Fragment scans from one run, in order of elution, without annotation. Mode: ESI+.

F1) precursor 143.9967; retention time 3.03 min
122.0192	21
121.9661	9
120.9807	4
120.0236	6
102.9702	10
88.0232	46
84.9597	46
79.0180	100
70.0128	18
56.9652	9

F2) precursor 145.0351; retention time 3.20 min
122.0192	100
121.9661	33
120.9808	4
102.9701	10
97.0075	7
90.0196	4
84.9597	48
81.0145	8
62.9294	5

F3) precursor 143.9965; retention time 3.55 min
122.0192	14
121.9661	8
120.0236	3
102.9702	6
88.0232	47
84.9598	28
79.0180	100
70.0129	18
56.9652	9

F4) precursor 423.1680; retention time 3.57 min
423.1678	100
388.0864	6
264.2630	7
238.0573	6
166.9086	5
156.0777	6
140.0686	13
113.0594	7
113.0346	6
110.0717	9
95.0853	12
84.0810	7

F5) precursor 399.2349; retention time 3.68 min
399.2318	100
377.1384	4
359.1232	2
311.0781	3
147.0648	2
140.0675	4
129.0544	3
111.0436	3
101.0595	3
97.1171	2
86.0962	2
72.0809	2
71.0855	2
57.0701	2

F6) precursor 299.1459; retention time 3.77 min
299.1451	100
295.9184	29
284.1582	29
283.1549	32
280.2007	30
163.9955	22
163.0413	24
147.1166	39
147.0443	27
109.1012	36
95.0854	28
84.0808	51
67.0548	22

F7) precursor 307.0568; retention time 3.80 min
307.0572	100
289.1797	8
194.0162	6
123.1173	5
119.0858	9
107.0856	9
91.0540	5
84.0809	6
81.0700	11
55.0547	8

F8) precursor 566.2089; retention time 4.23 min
544.1974	11
543.1930	55
526.1870	12
525.1832	53
463.2346	9
446.2318	18
445.2263	100
428.2181	13
427.2159	72
409.2060	3

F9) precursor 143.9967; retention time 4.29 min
122.0191	7
121.9661	7
88.0232	44
84.9598	12
79.0180	100
70.0128	18
56.9652	9

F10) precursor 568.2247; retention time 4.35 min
545.2098	19
528.2018	11
527.1984	100
509.1876	14
491.1786	6
465.2516	5
448.2444	5
447.2420	39
430.2325	7
429.2310	51
412.2248	8
411.2207	68
394.2126	4
393.2104	28

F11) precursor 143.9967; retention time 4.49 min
122.0192	7
121.9661	9
88.0232	45
84.9598	13
79.0180	100
70.0129	18
56.9653	9

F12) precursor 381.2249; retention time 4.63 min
381.2228	100
97.0651	6
84.0241	5

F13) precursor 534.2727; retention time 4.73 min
511.2578	17
493.2462	14
488.2701	4
483.2631	7
466.2558	14
465.2525	100
448.2453	6
447.2417	44
429.2311	17
411.2223	6

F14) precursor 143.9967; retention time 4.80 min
122.0192	6
121.9661	10
88.0232	46
84.9598	9
79.0180	100
70.0129	18
56.9653	8

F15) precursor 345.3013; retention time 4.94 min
242.2383	18
241.2355	100
240.2322	32
226.2167	5

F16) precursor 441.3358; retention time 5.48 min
441.3414	67
203.1795	56
189.1636	100
177.1638	67
175.1481	65
161.1325	54
149.1324	42
147.1166	41
135.1168	41
121.1011	57
119.0856	63
109.1012	75
107.0858	48
95.0855	74

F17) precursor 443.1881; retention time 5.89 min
397.1560	28
380.1488	9
379.1462	100
361.1355	16
250.9382	3
232.9283	9
210.9579	13
192.9481	5
177.1641	3
155.0104	9
133.1008	4
98.9839	3
95.0856	3
81.0701	4

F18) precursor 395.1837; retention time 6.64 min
395.1840	100
335.1663	11
313.1760	3
294.2292	3
226.9329	4
89.0601	3
54.9997	3

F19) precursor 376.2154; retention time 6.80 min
371.2072	15
354.2027	14
353.1999	100
341.2060	17
336.1909	9
335.1888	54
80.9479	11

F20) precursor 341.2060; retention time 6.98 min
341.2036	100
331.7914	8
132.0881	7
80.9481	11
54.0832	5

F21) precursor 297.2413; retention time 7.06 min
297.2391	92
233.2263	71
232.9279	39
135.1167	73
121.1011	100
109.1012	30
107.0855	55
95.0855	63
93.0699	49
83.0856	52
81.0700	63
79.0544	35
69.0701	43
67.0545	42

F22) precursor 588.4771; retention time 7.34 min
460.3307	18
459.3251	100
403.2625	3
177.1269	9
130.1590	38
57.0702	3

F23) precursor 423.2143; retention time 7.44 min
423.2151	100
255.2316	8
133.0858	2
121.1013	3
90.9764	12
82.9448	4
69.8792	2

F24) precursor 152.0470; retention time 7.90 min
152.0472	12
138.9801	11
133.9745	13
115.9640	22
113.9636	7
112.0180	4
111.0202	25
100.0141	20
98.0072	13
97.0095	60
89.0019	20
88.0042	100
87.0041	20
78.9988	7

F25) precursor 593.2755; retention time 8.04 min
593.2750	100
534.2596	5
533.2590	23
460.2290	4
310.3101	21
309.3263	4
223.1206	3
220.1681	3
218.8297	4
184.8899	7
70.1040	2

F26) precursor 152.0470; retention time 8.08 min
152.0472	16
138.9801	9
133.9745	10
115.9640	19
113.9637	5
112.0180	5
111.0202	20
100.0142	19
98.0073	10
97.0095	54
89.0019	20
88.0042	100
87.0041	14
78.9989	6

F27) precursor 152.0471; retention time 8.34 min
152.0471	9
138.9800	9
133.9746	11
117.9596	4
115.9641	19
112.0180	4
111.0202	18
100.0144	14
98.0072	13
97.0095	50
89.0020	24
88.0042	100
87.0041	11
78.9989	4

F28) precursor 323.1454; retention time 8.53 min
323.1460	100
231.9005	6
186.8884	8
129.1014	6
120.9287	6
107.9667	23
90.9763	13
80.9480	5
56.0151	7
50.9499	4

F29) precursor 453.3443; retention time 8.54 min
453.3445	100
425.0742	5
377.7394	4
343.8543	4
184.8887	18
102.0387	4
90.9764	21
89.0598	7
80.9478	10
76.0259	4
51.0093	5

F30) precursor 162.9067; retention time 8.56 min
122.0713	21
116.0708	20
113.9640	22
105.0332	100
90.9767	18
89.8648	16

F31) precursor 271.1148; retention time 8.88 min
271.1145	100
230.1399	8
184.8887	70
181.7816	5
148.0873	7
143.0298	3
135.0031	20
124.0869	4
95.9463	3
90.9766	4
59.9647	3
54.9210	3

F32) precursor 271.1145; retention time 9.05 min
271.1149	100
230.1390	7
225.1100	4
185.8894	12
184.8887	70
162.9977	3
148.0870	4
135.0029	20
118.0484	3
109.1248	3

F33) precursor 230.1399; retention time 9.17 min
185.8894	3
172.0968	60
96.9219	3
87.0441	100
86.0601	3

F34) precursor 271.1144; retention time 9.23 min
271.1151	100
246.7767	5
242.9197	4
230.1396	14
225.1085	4
185.8896	7
184.8888	57
136.1519	4
135.0027	21
132.1084	4
124.0868	4
90.9767	6
53.0664	3

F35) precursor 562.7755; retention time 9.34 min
226.9501	10
158.9638	59
90.9766	100
68.0774	4

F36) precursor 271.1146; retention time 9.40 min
271.1150	100
184.8887	34
162.9975	8
135.0028	31
124.0866	5
90.9763	4

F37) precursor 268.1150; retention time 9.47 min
268.1151	9
186.1123	41
172.0967	28
158.9640	31
101.0597	24
98.9841	5
90.9766	100
87.0442	21

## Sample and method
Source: Mus musculus
Acquired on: Q Exactive
Preparation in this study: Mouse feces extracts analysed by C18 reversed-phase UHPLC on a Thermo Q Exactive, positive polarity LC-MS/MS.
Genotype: wild type
Material: feces
Medium: normal chow diet
Title: SEED - Fpr1
